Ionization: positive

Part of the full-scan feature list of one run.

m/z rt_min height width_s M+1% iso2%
510.214 6.27 6.9e3 2 - -
474.263 6.27 6.3e3 2 - -
151.095 6.27 6.3e3 1 - -
492.743 6.27 5.6e3 2 - -
473.268 6.27 3.7e4 2 44 -
454.679 6.27 3.4e4 2 - -
247.125 6.27 2.9e4 2 - -
945.521 6.27 2.0e4 2 46 12
603.298 6.27 1.6e4 1 - -
454.790 6.27 1.3e4 1 - -
472.213 6.27 9.5e3 4 - -
431.186 6.27 6.7e3 4 - -
907.570 6.27 5.9e3 3 41 -
465.279 6.27 5.5e3 2 63 -
513.261 6.28 2.4e4 2 39 -
282.277 6.28 1.5e4 3 - -
540.317 6.28 1.3e4 2 46 -
433.230 6.28 1.2e4 3 24 -
739.903 6.28 9.7e3 2 66 -
505.279 6.28 8.2e3 2 59 -
474.750 6.28 5.4e3 2 - -
302.135 6.28 4.9e3 2 - -
581.296 6.28 3.9e4 3 - -
713.442 6.28 3.4e4 3 32 -
486.302 6.28 3.3e4 2 61 -
472.770 6.28 1.3e4 2 - -
752.943 6.28 1.2e4 3 41 -
482.735 6.28 1.2e4 6 43 -
259.147 6.28 1.2e4 7 - -
494.518 6.28 7.5e3 2 - -
760.931 6.28 6.7e3 1 81 -
988.069 6.28 5.7e3 1 - -
393.239 6.28 5.3e3 3 - -
787.981 6.28 5.1e3 2 75 -
177.957 6.29 1.8e4 7 - -
971.594 6.29 1.5e4 3 56 27
268.824 6.29 5.5e3 4 - -
647.435 6.29 5.3e3 7 37 -
792.930 6.29 5.2e3 3 - -
990.119 6.29 1.2e4 2 63 -
981.625 6.29 9.1e3 3 94 -
463.765 6.29 8.6e3 3 49 -
837.838 6.29 7.7e3 3 132 -
275.634 6.29 7.3e3 5 - -
774.466 6.29 7.2e3 3 - -
148.532 6.29 7.1e3 6 - -
543.270 6.29 6.1e3 2 - -
136.930 6.29 5.9e3 7 - -
729.419 6.29 5.7e3 3 - -
983.131 6.29 4.8e3 3 - -
503.279 6.30 2.5e4 4 - -
685.389 6.30 8.5e3 3 40 23
140.543 6.30 7.0e3 6 - -
516.644 6.30 4.8e3 4 - -
269.647 6.31 2.5e4 6 - -
500.985 6.31 2.3e4 3 - -
926.515 6.31 1.3e4 4 56 16
730.408 6.31 1.0e4 3 62 -
291.616 6.31 8.3e3 6 31 -
796.970 6.31 8.1e3 5 - -
336.222 6.31 7.7e3 4 - -
296.056 6.31 6.9e3 4 - -
200.974 6.31 5.0e3 6 - -
478.551 6.31 3.4e4 3 - -
502.214 6.31 2.9e4 3 - -
517.314 6.31 2.8e4 4 - -
258.640 6.31 2.7e4 5 - -
507.552 6.31 2.1e4 3 - -
503.440 6.31 1.6e4 2 - -
485.778 6.31 1.5e4 4 - -
763.617 6.31 1.4e4 2 - -
993.814 6.31 1.3e4 3 - -
730.400 6.31 9.3e3 4 69 -
517.812 6.31 8.2e3 4 - -
994.125 6.31 5.7e3 3 - -
771.965 6.32 3.8e4 3 71 -
518.732 6.32 2.1e4 5 - -
516.047 6.32 1.8e4 3 - -
159.947 6.32 1.0e4 5 - -
641.363 6.32 8.5e3 3 - -
336.218 6.32 7.5e3 5 - -
681.416 6.32 6.9e3 4 136 -
259.658 6.32 3.4e4 3 - -
525.300 6.32 3.2e4 4 37 -
522.796 6.32 1.8e4 3 38 -
521.641 6.32 1.3e4 4 65 -
997.674 6.32 9.0e3 5 - -
314.031 6.32 6.8e3 5 - -
267.943 6.33 3.5e4 5 - -
527.300 6.33 1.0e4 5 - -
351.202 6.33 1.3e4 5 67 -
297.149 6.33 1.2e4 4 34 -
270.144 6.33 7.2e3 4 - -
298.145 6.33 5.9e3 5 - -
185.078 6.33 5.0e3 3 - -
535.295 6.34 2.8e4 7 38 -
289.177 6.34 2.0e4 7 42 -
768.002 6.34 1.3e4 3 103 -
374.188 6.34 1.1e4 7 40 -
805.465 6.34 9.3e3 6 76 -
